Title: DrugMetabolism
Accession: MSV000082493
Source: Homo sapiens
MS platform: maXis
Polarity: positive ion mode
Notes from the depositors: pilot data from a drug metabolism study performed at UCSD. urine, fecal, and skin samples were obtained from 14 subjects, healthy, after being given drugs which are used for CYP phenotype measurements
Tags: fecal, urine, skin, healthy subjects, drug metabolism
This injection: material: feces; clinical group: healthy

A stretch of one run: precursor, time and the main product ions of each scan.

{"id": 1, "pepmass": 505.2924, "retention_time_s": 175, "Mz": [89.0554, 133.0830, 144.0742, 177.1100, 188.1036, 197.0085, 210.1161, 221.1335, 232.1287, 233.0774, 249.0400, 267.0538, 285.0667, 295.0486, 296.0490, 311.0714, 313.0601, 314.0540, 459.1312, 460.1363, 503.2656, 505.2952], "relInt": [430, 595, 189, 326, 80, 103, 245, 76, 139, 86, 154, 187, 249, 999, 111, 98, 393, 81, 196, 92, 95, 104]}

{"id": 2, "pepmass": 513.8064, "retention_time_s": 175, "Mz": [89.0535, 119.1008, 133.0818, 144.0747, 166.0902, 210.1197, 220.9929, 232.1301, 233.0752, 234.0813, 283.0201, 283.1808, 284.0339, 300.9913, 302.9979, 343.0152, 409.0453, 494.3030, 505.2906, 505.7896, 512.2496, 512.2953], "relInt": [108, 87, 158, 218, 169, 89, 117, 89, 999, 164, 214, 117, 112, 445, 169, 91, 99, 134, 294, 149, 173, 128]}

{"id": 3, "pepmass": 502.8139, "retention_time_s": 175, "Mz": [89.0552, 124.0766, 133.0831, 160.9888, 166.0876, 177.1094, 178.9997, 188.1005, 197.0107, 230.0698, 232.1304, 233.0757, 249.0450, 267.0508, 285.0650, 291.0356, 295.0469, 296.0568, 311.0759, 313.0594, 459.1314, 501.2598], "relInt": [168, 53, 261, 84, 214, 155, 101, 78, 97, 57, 72, 171, 116, 132, 251, 65, 999, 136, 62, 587, 211, 51]}

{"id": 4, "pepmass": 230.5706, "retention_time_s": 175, "Mz": [105.0294, 106.0327, 145.0139, 147.9776, 149.0576, 150.0614, 160.9894, 163.0265, 164.0285, 178.9995, 181.0366, 197.0107, 198.0148, 207.0518, 212.0999, 215.0196, 225.0631], "relInt": [999, 102, 111, 26, 153, 50, 189, 134, 24, 357, 66, 269, 30, 192, 26, 196, 96]}

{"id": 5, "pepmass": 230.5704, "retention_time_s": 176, "Mz": [77.0334, 100.9889, 105.0293, 106.0335, 145.0136, 149.0542, 150.0172, 150.0613, 160.9894, 163.0279, 165.0275, 178.9991, 180.0010, 181.0334, 184.0122, 197.0096, 207.0509, 208.0567, 212.0973, 215.0215, 217.0609, 225.0610], "relInt": [22, 40, 999, 121, 137, 206, 26, 207, 203, 206, 20, 297, 25, 74, 31, 234, 337, 29, 26, 186, 24, 116]}

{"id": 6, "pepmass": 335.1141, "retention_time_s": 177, "Mz": [105.0291, 207.0527, 230.0690, 231.0715, 249.0433, 267.0547, 285.0676], "relInt": [64, 29, 999, 53, 20, 40, 30]}

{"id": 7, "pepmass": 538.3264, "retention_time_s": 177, "Mz": [87.0354, 89.0523, 102.0624, 111.0749, 133.0818, 134.1164, 146.0896, 155.0939, 168.1032, 177.1099, 199.1224, 221.1367, 230.0682, 265.1611, 283.1895, 309.1929, 331.1741, 413.6719, 501.1863, 535.2890, 535.7953, 536.2874], "relInt": [121, 267, 98, 95, 999, 83, 212, 126, 178, 852, 264, 431, 957, 147, 112, 114, 124, 133, 88, 124, 98, 86]}

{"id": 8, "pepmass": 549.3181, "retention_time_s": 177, "Mz": [89.0555, 133.0827, 144.0733, 177.1082, 188.1015, 232.1292, 233.0773, 254.1455, 337.1031, 338.1056, 339.1100, 549.3201], "relInt": [73, 84, 26, 29, 59, 41, 124, 23, 999, 199, 47, 27]}

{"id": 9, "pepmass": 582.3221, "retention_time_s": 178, "Mz": [89.0529, 133.0832, 134.0840, 166.0856, 188.1003, 197.0147, 221.1366, 253.7777, 279.1151, 320.1808, 467.1302, 507.7802, 521.5354, 527.3306, 571.3338, 571.8390, 579.3073, 579.8090, 579.8455, 580.3403, 580.8204, 582.3203], "relInt": [50, 21, 22, 63, 28, 23, 18, 18, 16, 33, 29, 17, 20, 20, 60, 32, 43, 17, 38, 41, 30, 999]}

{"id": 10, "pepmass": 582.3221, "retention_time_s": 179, "Mz": [89.0558, 133.0809, 134.0902, 177.1092, 189.0408, 199.1235, 221.1395, 225.1459, 243.1549, 254.1419, 264.1496, 265.1564, 267.0515, 309.1857, 337.1298, 377.0905, 392.1158, 462.0846, 579.3135, 579.8446, 580.3138, 582.3249], "relInt": [403, 243, 56, 333, 37, 85, 90, 42, 75, 61, 37, 40, 52, 42, 92, 53, 52, 44, 142, 107, 69, 999]}

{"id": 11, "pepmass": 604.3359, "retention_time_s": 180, "Mz": [89.0555, 133.0830, 144.0749, 177.1085, 199.1078, 210.1151, 221.1362, 262.1425, 276.1498, 288.1808, 307.1246, 328.6845, 337.1011, 419.2258, 538.1562, 593.3605, 593.8558, 601.3281, 601.8261, 601.8577, 602.3555, 604.3372], "relInt": [61, 43, 44, 96, 32, 43, 36, 39, 44, 26, 26, 42, 41, 28, 26, 26, 48, 39, 68, 129, 51, 999]}

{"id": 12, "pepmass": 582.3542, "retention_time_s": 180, "Mz": [88.0298, 89.0551, 133.0840, 134.0867, 155.0922, 166.0848, 177.1105, 199.1229, 221.1328, 265.1603, 267.1612, 286.9573, 337.1062, 351.2192, 371.2193, 419.4603, 460.2710, 466.2001, 571.3375, 579.3191, 579.8171, 580.3465], "relInt": [131, 305, 999, 194, 190, 170, 535, 131, 135, 317, 297, 147, 246, 155, 131, 143, 139, 143, 139, 147, 321, 186]}

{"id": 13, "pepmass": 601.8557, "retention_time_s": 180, "Mz": [89.0556, 102.0623, 133.0816, 144.0746, 146.0907, 155.0936, 177.1130, 181.1017, 188.0947, 190.1202, 199.1249, 210.1238, 221.1327, 243.1502, 276.1611, 340.1765, 361.6904, 365.1306, 407.0618, 426.1013, 593.3229, 594.2487], "relInt": [879, 124, 999, 220, 300, 116, 264, 132, 320, 116, 160, 156, 244, 368, 132, 132, 136, 136, 120, 244, 124, 132]}

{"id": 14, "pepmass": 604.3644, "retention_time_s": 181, "Mz": [89.0544, 102.0636, 124.0817, 133.0831, 144.0778, 155.0954, 164.0993, 176.1032, 177.1060, 199.1246, 221.1288, 232.1263, 243.1510, 265.1612, 289.0006, 370.1326, 430.7103, 525.1100, 582.8513, 593.3429, 601.2858, 602.3012], "relInt": [559, 233, 212, 999, 336, 419, 166, 145, 150, 326, 233, 306, 192, 419, 150, 150, 166, 140, 161, 140, 161, 161]}

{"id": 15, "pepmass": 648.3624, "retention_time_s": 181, "Mz": [122.0662, 166.0900, 216.0908, 265.9922, 337.1038, 337.1462, 337.7050, 338.1121, 421.2340, 430.0896, 531.9202, 549.6758, 557.0901, 559.4868, 598.0882, 603.4841, 622.0496, 644.8130, 645.3528, 645.8812, 646.3828, 648.3582], "relInt": [38, 42, 50, 36, 999, 46, 40, 191, 40, 41, 38, 43, 42, 41, 38, 40, 58, 45, 72, 68, 144, 984]}

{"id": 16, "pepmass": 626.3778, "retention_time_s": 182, "Mz": [89.0547, 90.0577, 131.0759, 133.0829, 155.0987, 177.1111, 221.1362, 265.1596, 540.0051, 541.0077, 559.0345, 560.0290, 593.3275, 622.0320, 623.0317, 623.8652, 624.0335], "relInt": [51, 22, 22, 94, 37, 102, 31, 21, 36, 43, 22, 27, 31, 23, 999, 31, 324]}

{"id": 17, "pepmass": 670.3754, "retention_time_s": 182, "Mz": [133.0817, 149.0921, 188.1026, 279.1700, 285.1579, 305.3233, 337.1027, 353.2027, 359.2246, 388.1355, 396.0718, 402.9043, 463.2618, 515.3118, 558.1303, 609.2195, 620.3069, 667.8820, 668.3632, 668.4063, 668.8337, 670.3768], "relInt": [66, 63, 69, 68, 49, 60, 58, 71, 72, 52, 55, 52, 50, 49, 58, 49, 52, 159, 102, 132, 54, 999]}

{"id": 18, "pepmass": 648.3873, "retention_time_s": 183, "Mz": [89.0547, 101.0584, 131.0646, 133.0891, 145.1036, 168.1027, 169.1128, 199.1212, 207.1311, 221.1328, 243.1434, 337.0550, 337.1031, 338.1103, 387.0851, 420.7516, 514.4387, 514.7065, 538.7966, 644.8507, 645.3503, 645.8889], "relInt": [191, 43, 39, 55, 38, 37, 46, 40, 36, 61, 46, 46, 999, 86, 36, 33, 44, 60, 47, 64, 58, 59]}

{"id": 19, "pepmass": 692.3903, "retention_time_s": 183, "Mz": [89.0540, 133.0823, 144.0738, 166.0871, 188.1019, 215.1304, 246.1546, 334.0976, 342.1889, 442.7035, 492.0579, 530.1989, 552.9712, 579.2019, 596.9731, 600.6370, 622.0110, 682.3999, 689.3710, 689.9029, 690.4251, 692.3852], "relInt": [84, 75, 156, 162, 110, 75, 61, 75, 75, 65, 65, 86, 77, 68, 70, 65, 113, 75, 63, 86, 138, 999]}

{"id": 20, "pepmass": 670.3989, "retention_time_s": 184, "Mz": [89.0550, 95.0474, 124.0862, 133.0830, 147.0915, 177.1095, 199.1211, 219.1271, 221.1438, 265.1639, 309.1966, 320.1863, 339.2115, 341.1976, 360.1521, 430.7604, 479.3007, 535.6969, 556.1898, 574.3460, 577.5377, 667.8589], "relInt": [947, 654, 810, 637, 500, 758, 878, 603, 999, 741, 792, 517, 534, 534, 534, 603, 551, 517, 534, 568, 534, 706]}

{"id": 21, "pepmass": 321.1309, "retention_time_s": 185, "Mz": [124.0331, 124.0732, 125.0539, 150.1403, 177.1317, 188.0379, 215.0679, 219.0378, 226.9579, 239.0692, 246.1081, 246.9810, 262.1130, 277.0680, 279.1487, 294.8897, 298.9665, 311.1530, 319.1128, 321.1316], "relInt": [45, 36, 36, 57, 37, 36, 39, 52, 37, 43, 28, 39, 45, 41, 30, 41, 41, 41, 144, 999]}

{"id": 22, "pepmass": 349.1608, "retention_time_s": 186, "Mz": [100.0698, 168.0745, 168.1381, 178.1196, 180.0995, 185.0943, 197.0145, 214.1664, 225.0781, 231.0624, 243.1074, 247.0824, 255.1103, 262.1503, 285.1907, 307.0365, 347.1598, 349.1585], "relInt": [44, 52, 58, 58, 36, 76, 42, 58, 42, 44, 48, 38, 54, 52, 42, 46, 34, 999]}

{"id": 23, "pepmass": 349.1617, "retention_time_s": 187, "Mz": [79.0480, 87.0398, 121.0096, 139.0333, 188.9524, 194.0305, 221.0814, 247.9402, 275.2040, 284.9775, 286.9290, 287.0922, 306.9839, 307.1469, 327.0275, 328.0561, 331.2079, 332.1473, 332.8128, 347.0981, 347.2579, 349.1602], "relInt": [26, 26, 27, 32, 26, 33, 34, 32, 32, 32, 33, 33, 26, 32, 37, 41, 38, 34, 36, 28, 26, 999]}

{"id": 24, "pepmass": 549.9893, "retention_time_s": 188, "Mz": [89.0559, 102.0622, 133.0821, 144.0757, 163.1198, 177.1099, 188.1006, 199.1272, 221.1356, 233.0744, 267.1639, 281.1313, 337.1040, 338.1095, 344.1722, 406.0649, 413.2340, 418.1121, 424.9080, 507.7066, 512.2107, 527.9863], "relInt": [137, 73, 145, 43, 38, 133, 59, 59, 80, 75, 39, 37, 999, 239, 58, 52, 49, 37, 52, 38, 43, 39]}

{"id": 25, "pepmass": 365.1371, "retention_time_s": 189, "Mz": [115.0494, 117.0913, 145.0182, 168.0510, 175.1301, 203.1074, 225.0730, 232.0353, 243.0987, 250.1378, 260.9029, 265.0135, 265.0684, 283.1680, 285.1018, 289.1424, 291.1519, 311.0822, 322.1103, 351.1679, 363.1748, 365.1353], "relInt": [36, 57, 43, 36, 41, 20, 26, 34, 47, 26, 27, 31, 34, 24, 39, 24, 33, 34, 36, 24, 48, 999]}

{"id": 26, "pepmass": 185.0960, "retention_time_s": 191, "Mz": [75.0192, 79.0161, 84.9565, 90.9432, 103.0541, 125.9587, 127.0853, 142.9629, 143.9936, 145.0981, 146.1040, 146.9770, 156.9993, 163.1112, 164.1140, 167.1028, 181.1159], "relInt": [117, 51, 111, 82, 101, 114, 120, 130, 60, 158, 82, 51, 66, 999, 82, 73, 114]}

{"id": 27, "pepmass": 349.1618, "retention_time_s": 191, "Mz": [105.0311, 149.0573, 165.0495, 177.1634, 193.1284, 202.1063, 205.1454, 207.1186, 210.1048, 211.0287, 225.1492, 233.0658, 242.9820, 252.0440, 253.0130, 276.9860, 285.8952, 307.9920, 327.0531, 331.2698, 347.1832, 349.1661], "relInt": [65, 58, 58, 40, 60, 55, 55, 53, 58, 48, 55, 45, 75, 68, 55, 110, 68, 73, 55, 70, 80, 999]}

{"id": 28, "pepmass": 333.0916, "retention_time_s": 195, "Mz": [137.0927, 149.0292, 149.0576, 151.1050, 200.1626, 243.1253, 252.0876, 255.0993, 255.2638, 269.8198, 273.1147, 277.1751, 285.0698, 287.1318, 289.1450, 289.1931, 291.1017, 296.1969, 306.0498, 329.0669, 331.2300, 333.0921], "relInt": [57, 53, 999, 80, 77, 94, 60, 63, 53, 117, 53, 77, 67, 60, 70, 94, 77, 100, 97, 70, 87, 464]}

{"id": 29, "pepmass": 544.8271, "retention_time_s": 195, "Mz": [87.0399, 89.0570, 124.0783, 133.0843, 149.0582, 150.0600, 177.1100, 199.1304, 233.0788, 303.1287, 335.1775, 337.1053, 338.1115, 375.2042, 383.6708, 399.0331, 465.1156, 475.7250, 477.9218, 483.0323, 523.0261, 542.0950], "relInt": [47, 58, 98, 84, 68, 66, 115, 105, 120, 65, 68, 999, 242, 52, 47, 54, 52, 49, 56, 84, 52, 51]}

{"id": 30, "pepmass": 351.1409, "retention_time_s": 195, "Mz": [105.0303, 123.1127, 136.9177, 149.0599, 171.0606, 187.0747, 191.1056, 199.1316, 204.1557, 207.0408, 222.1044, 222.1620, 229.0186, 233.0737, 281.1429, 291.1130, 292.1718, 305.8565, 306.0711, 331.2115, 349.2012, 351.1375], "relInt": [93, 93, 135, 126, 93, 98, 103, 107, 98, 98, 140, 98, 98, 177, 121, 215, 121, 149, 121, 135, 303, 999]}

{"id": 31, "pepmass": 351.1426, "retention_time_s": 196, "Mz": [99.0518, 105.0268, 111.0771, 163.1527, 167.1068, 186.0192, 191.1031, 232.1608, 239.9847, 250.8906, 255.0373, 260.8893, 284.1185, 291.1158, 297.0038, 297.2260, 307.9985, 333.2208, 336.1263, 339.7275, 349.2051, 351.1430], "relInt": [52, 57, 52, 52, 54, 50, 73, 48, 54, 57, 59, 50, 50, 85, 75, 52, 52, 69, 54, 61, 172, 999]}

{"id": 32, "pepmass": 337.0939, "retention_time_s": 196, "Mz": [135.0775, 160.9900, 179.0934, 181.0805, 189.1074, 193.0310, 197.0105, 244.0226, 250.1026, 251.0800, 257.0620, 258.1331, 266.1010, 277.1897, 288.9868, 291.1690, 295.0482, 313.0561, 320.1854, 335.1840, 335.2662], "relInt": [59, 85, 72, 66, 100, 106, 63, 50, 110, 50, 78, 100, 56, 122, 66, 85, 56, 63, 81, 999, 119]}

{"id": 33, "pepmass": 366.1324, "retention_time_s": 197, "Mz": [149.0529, 154.9994, 180.9762, 182.9420, 188.9707, 193.0845, 195.0574, 197.0089, 197.0771, 253.1886, 270.0518, 272.1296, 283.1418, 285.0854, 303.1635, 305.1401, 313.1683, 314.0059, 323.0759, 337.0966, 349.0996, 355.2112], "relInt": [666, 615, 538, 666, 487, 692, 512, 820, 846, 615, 666, 820, 871, 512, 717, 999, 461, 742, 512, 615, 512, 512]}

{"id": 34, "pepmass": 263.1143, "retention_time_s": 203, "Mz": [261.0659, 261.1082, 263.1148], "relInt": [24, 999, 262]}

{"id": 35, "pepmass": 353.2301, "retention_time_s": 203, "Mz": [118.0927, 145.0991, 166.1281, 201.0411, 209.0797, 233.1123, 236.0889, 239.1817, 248.1335, 249.1037, 251.0875, 258.0813, 286.1506, 292.1360, 295.0622, 313.0523, 331.0617, 332.0696, 333.0567, 351.1771, 351.2243, 353.2293], "relInt": [41, 46, 44, 41, 57, 44, 58, 48, 57, 46, 53, 48, 48, 80, 41, 41, 135, 53, 44, 50, 89, 999]}

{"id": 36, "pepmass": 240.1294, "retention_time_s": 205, "Mz": [105.0292, 117.0872, 123.0408, 163.0729, 164.0762], "relInt": [238, 117, 33, 999, 86]}

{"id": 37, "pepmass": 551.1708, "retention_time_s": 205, "Mz": [160.9922, 197.0081, 215.0214, 255.0523, 266.1885, 277.0727, 295.0822, 296.0809, 313.0504, 313.0923, 314.0563, 315.0504, 331.0614, 332.0647, 333.0593, 391.2049, 399.1085, 417.1279, 515.1971, 516.2025, 517.1988, 551.1688], "relInt": [89, 51, 33, 42, 34, 85, 380, 36, 336, 313, 37, 100, 999, 204, 316, 39, 61, 79, 650, 198, 34, 123]}

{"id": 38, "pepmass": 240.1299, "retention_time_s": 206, "Mz": [105.0294, 117.0870, 123.0401, 163.0728, 164.0767], "relInt": [195, 129, 30, 999, 88]}

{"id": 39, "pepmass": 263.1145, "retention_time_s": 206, "Mz": [261.1094, 261.1631, 263.1133], "relInt": [999, 22, 352]}

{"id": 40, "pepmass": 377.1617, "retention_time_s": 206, "Mz": [149.0560, 160.9888, 178.9995, 197.0803, 206.0887, 253.1333, 258.1006, 259.1039, 260.1032, 277.0738, 295.0829, 296.0949, 313.0991], "relInt": [22, 34, 21, 69, 22, 20, 999, 74, 30, 60, 34, 22, 28]}

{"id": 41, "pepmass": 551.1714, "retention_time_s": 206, "Mz": [117.0708, 178.9963, 215.0322, 258.1008, 261.0996, 277.0714, 295.0839, 296.0825, 313.0476, 313.0977, 315.0486, 331.0609, 332.0608, 333.0610, 334.0581, 417.1263, 515.1897, 516.2003, 517.1967, 549.2911, 549.3959, 551.1752], "relInt": [92, 92, 79, 86, 118, 118, 443, 110, 206, 427, 72, 999, 121, 642, 74, 96, 810, 263, 164, 86, 75, 190]}

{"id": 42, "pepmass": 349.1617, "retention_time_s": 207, "Mz": [105.0310, 125.0579, 137.0215, 178.9847, 217.1178, 224.1535, 234.0847, 245.0184, 250.1561, 258.1503, 262.1427, 273.1472, 279.1522, 293.2147, 305.1143, 313.1199, 316.6786, 319.0742, 329.1926, 347.1443, 347.1884, 349.1567], "relInt": [91, 66, 151, 116, 69, 129, 72, 66, 126, 79, 57, 60, 107, 57, 88, 82, 88, 63, 104, 91, 82, 999]}

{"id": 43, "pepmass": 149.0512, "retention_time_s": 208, "Mz": [105.0274, 105.0433, 125.9898, 132.0034], "relInt": [919, 999, 799, 879]}

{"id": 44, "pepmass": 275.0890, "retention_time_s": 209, "Mz": [106.0646, 123.1137, 157.0760, 179.1144, 207.0327, 210.0382, 216.0064, 227.9625, 235.1264, 245.0044, 249.0658, 266.0345, 275.0863], "relInt": [43, 50, 106, 34, 82, 47, 47, 45, 30, 29, 39, 47, 999]}

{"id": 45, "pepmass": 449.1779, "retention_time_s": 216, "Mz": [123.0423, 133.0639, 149.0558, 149.1285, 150.0637, 167.0647, 200.1060, 229.0123, 290.0954, 291.1296, 294.0674, 303.7477, 304.2266, 314.3310, 333.0965, 375.2467, 405.4400, 407.0616, 429.2463, 446.2363, 447.2303, 449.1776], "relInt": [40, 25, 52, 25, 34, 29, 29, 27, 29, 33, 31, 34, 28, 26, 48, 33, 41, 29, 39, 31, 27, 999]}

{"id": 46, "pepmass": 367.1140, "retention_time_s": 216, "Mz": [135.0803, 152.0365, 162.0097, 162.9740, 163.0841, 167.0616, 180.9844, 217.1547, 226.0481, 227.9911, 237.0479, 239.0601, 253.1928, 282.0926, 309.1024, 313.0610, 327.1586, 339.6974, 347.2747, 365.1364, 365.1996, 367.1177], "relInt": [55, 58, 55, 87, 53, 53, 116, 77, 53, 63, 53, 51, 58, 77, 68, 113, 51, 63, 63, 999, 123, 661]}

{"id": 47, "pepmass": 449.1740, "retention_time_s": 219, "Mz": [89.0563, 105.0314, 149.0219, 149.0563, 150.0599, 164.0305, 167.0316, 181.0940, 193.0835, 194.0485, 237.0755, 243.0607, 259.1122, 278.0535, 281.1022, 307.0377, 347.6733, 406.6544, 423.1545, 447.2305, 447.3173, 449.1771], "relInt": [170, 41, 307, 509, 72, 31, 60, 36, 119, 30, 79, 29, 31, 29, 30, 32, 34, 33, 37, 50, 45, 999]}

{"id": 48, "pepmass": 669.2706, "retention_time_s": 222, "Mz": [169.1014, 173.1417, 227.1393, 303.1976, 327.1206, 337.1017, 353.0977, 354.0909, 354.1262, 422.1195, 471.0992, 490.2186, 528.3777, 549.2302, 565.0415, 565.1268, 586.0242, 609.2437, 610.2625, 610.9998, 667.4220, 669.2726], "relInt": [96, 59, 87, 50, 55, 298, 342, 121, 71, 62, 69, 51, 55, 103, 59, 53, 57, 252, 99, 66, 55, 999]}

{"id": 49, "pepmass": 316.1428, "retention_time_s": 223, "Mz": [97.0979, 105.0281, 143.1265, 149.0568, 149.1222, 150.0602, 152.1154, 156.9804, 160.9887, 180.0995, 197.1011, 204.0281, 206.1199, 222.0510, 229.0894, 230.0869, 233.0777, 259.1147, 279.2396, 303.1683, 304.1704, 314.2290], "relInt": [28, 85, 36, 999, 34, 124, 38, 32, 29, 287, 38, 34, 55, 34, 31, 74, 45, 45, 31, 96, 45, 44]}

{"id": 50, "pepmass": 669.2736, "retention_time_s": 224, "Mz": [169.0968, 227.1441, 337.1043, 338.1056, 340.1059, 353.0982, 354.0995, 382.0841, 415.6747, 429.1815, 451.2686, 489.1869, 490.2238, 496.2824, 549.2289, 550.2363, 609.2488, 610.2531, 613.3002, 622.0390, 667.3812, 669.2709], "relInt": [80, 68, 827, 139, 27, 582, 121, 26, 24, 52, 23, 26, 35, 23, 98, 23, 264, 88, 25, 30, 34, 999]}

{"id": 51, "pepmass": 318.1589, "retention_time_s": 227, "Mz": [106.0321, 149.0553, 150.0558, 180.0998, 181.0952, 204.0442, 206.0457, 212.0728, 224.0538, 239.2374, 240.0375, 242.0764, 243.0710, 256.2619, 267.0473, 279.1078, 296.1449, 303.1643, 318.1593], "relInt": [61, 184, 124, 999, 41, 46, 175, 72, 119, 50, 87, 108, 37, 46, 46, 43, 41, 41, 50]}

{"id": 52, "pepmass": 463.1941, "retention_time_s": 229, "Mz": [145.1070, 161.0060, 199.1460, 229.0859, 229.9173, 283.1786, 293.8614, 297.1333, 324.1205, 334.1071, 341.1564, 345.2985, 403.2738, 409.3356, 427.2399, 431.2046, 433.1699, 438.1186, 446.2881, 460.3357, 461.2880, 463.1924], "relInt": [28, 27, 38, 26, 38, 26, 31, 26, 33, 29, 104, 37, 28, 35, 28, 36, 44, 27, 27, 64, 49, 999]}

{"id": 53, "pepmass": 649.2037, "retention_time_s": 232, "Mz": [173.1313, 201.1253, 242.9113, 282.1480, 335.0872, 336.0942, 337.0121, 337.1042, 338.1064, 340.1918, 347.1783, 353.1617, 356.8946, 370.1291, 410.2538, 449.1473, 485.0418, 599.3735, 609.0237, 646.0203, 646.4497, 647.3911], "relInt": [31, 31, 31, 33, 319, 65, 35, 999, 192, 28, 29, 34, 29, 33, 30, 35, 39, 26, 30, 26, 47, 49]}

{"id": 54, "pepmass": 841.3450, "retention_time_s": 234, "Mz": [117.0702, 221.1169, 279.1780, 315.2066, 387.1984, 405.0266, 445.7332, 535.2858, 578.7886, 601.2675, 624.7752, 643.8340, 661.2769, 667.1125, 669.1868, 685.7274, 721.3101, 755.1198, 781.3309, 782.3214, 783.3348, 841.3444], "relInt": [49, 36, 64, 36, 60, 39, 54, 37, 36, 47, 40, 49, 59, 49, 36, 40, 102, 40, 233, 114, 63, 999]}

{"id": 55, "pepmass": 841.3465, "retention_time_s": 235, "Mz": [182.1008, 219.1048, 261.1747, 482.2264, 522.0639, 523.1821, 523.2860, 602.2593, 607.2308, 617.9122, 625.6055, 628.7443, 661.2925, 721.3066, 722.3112, 729.4434, 741.2113, 761.0613, 781.3300, 782.3333, 783.3494, 841.3464], "relInt": [22, 17, 15, 15, 21, 19, 24, 27, 15, 18, 22, 16, 27, 45, 15, 15, 16, 21, 173, 49, 20, 999]}

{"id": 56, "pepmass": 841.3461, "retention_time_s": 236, "Mz": [210.1128, 263.1648, 300.2019, 339.2015, 340.1947, 361.1893, 468.1684, 472.7857, 485.3057, 493.0768, 504.5500, 601.2538, 631.6939, 721.3123, 722.2712, 723.2834, 781.2270, 781.3201, 782.3347, 783.3115, 815.9307, 841.3445], "relInt": [17, 16, 16, 20, 16, 21, 21, 14, 16, 14, 18, 16, 17, 54, 18, 24, 16, 240, 124, 24, 18, 999]}

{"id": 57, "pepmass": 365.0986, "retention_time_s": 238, "Mz": [76.9969, 142.0546, 179.0076, 188.1157, 199.0289, 211.0933, 243.1022, 277.9912, 303.0429, 314.1642, 334.9682, 341.1405, 363.1721, 363.2094, 365.0956], "relInt": [351, 255, 255, 213, 234, 255, 213, 383, 276, 181, 319, 255, 298, 202, 999]}

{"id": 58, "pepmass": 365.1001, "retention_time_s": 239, "Mz": [90.9721, 113.0549, 183.1398, 187.1091, 195.0983, 241.1559, 251.0875, 265.1917, 295.2274, 310.8345, 323.0796, 324.1065, 340.1887, 351.1828, 353.9963, 358.9380, 363.0901, 363.2138, 365.0996], "relInt": [61, 39, 50, 52, 112, 52, 59, 48, 73, 52, 46, 59, 39, 39, 75, 52, 39, 43, 999]}

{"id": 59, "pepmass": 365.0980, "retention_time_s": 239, "Mz": [179.1024, 180.9957, 195.0143, 198.9929, 203.1031, 209.1503, 211.1027, 237.0397, 241.1551, 255.0645, 269.1063, 293.0576, 317.8795, 325.1705, 325.7535, 347.3318, 349.9625, 351.0278, 352.6763, 361.0214, 363.1921, 365.0991], "relInt": [41, 95, 45, 40, 40, 40, 56, 61, 65, 92, 41, 41, 63, 63, 50, 59, 45, 47, 47, 50, 49, 999]}

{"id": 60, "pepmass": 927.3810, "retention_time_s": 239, "Mz": [169.0849, 241.1607, 338.1420, 371.1995, 415.1863, 561.1079, 583.3108, 662.1892, 687.3504, 712.0718, 719.1169, 727.6855, 764.7538, 773.1330, 808.3807, 835.6906, 867.3514, 868.4277, 869.3646, 895.9315, 925.3554, 927.3798], "relInt": [55, 44, 40, 42, 55, 55, 45, 48, 44, 50, 58, 53, 58, 53, 45, 48, 186, 71, 47, 55, 60, 999]}

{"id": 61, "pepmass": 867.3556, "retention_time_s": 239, "Mz": [137.0529, 157.1018, 167.1103, 365.9800, 381.8308, 455.1795, 461.1575, 573.3347, 592.7026, 619.2982, 620.7480, 658.7414, 659.9702, 687.2863, 747.3090, 807.3481, 807.4047, 808.3498, 854.3754, 858.4346, 865.5041, 867.3640], "relInt": [35, 61, 37, 47, 45, 56, 35, 45, 42, 35, 57, 54, 35, 43, 81, 183, 49, 103, 39, 35, 42, 999]}

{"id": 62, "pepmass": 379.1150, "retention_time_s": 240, "Mz": [156.9828, 174.0411, 174.0893, 191.1767, 243.9419, 247.0811, 247.1420, 258.0705, 262.0446, 286.0853, 291.1210, 317.2417, 327.2448, 335.0459, 350.6878, 369.1881, 370.2453, 376.8058, 377.1663, 377.2198, 379.1116], "relInt": [55, 64, 71, 119, 71, 55, 87, 71, 67, 61, 77, 64, 106, 74, 103, 74, 84, 87, 64, 58, 999]}

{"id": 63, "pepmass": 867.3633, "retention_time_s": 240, "Mz": [183.0733, 199.1642, 209.1367, 305.1823, 381.2153, 426.2285, 437.1918, 442.0330, 448.2320, 453.1668, 453.2413, 494.2438, 526.7776, 547.0095, 551.2964, 583.5663, 747.3289, 749.3164, 762.3328, 807.3479, 808.3442, 867.3599], "relInt": [39, 30, 30, 33, 33, 29, 78, 30, 37, 178, 39, 36, 33, 37, 34, 40, 56, 29, 31, 105, 61, 999]}
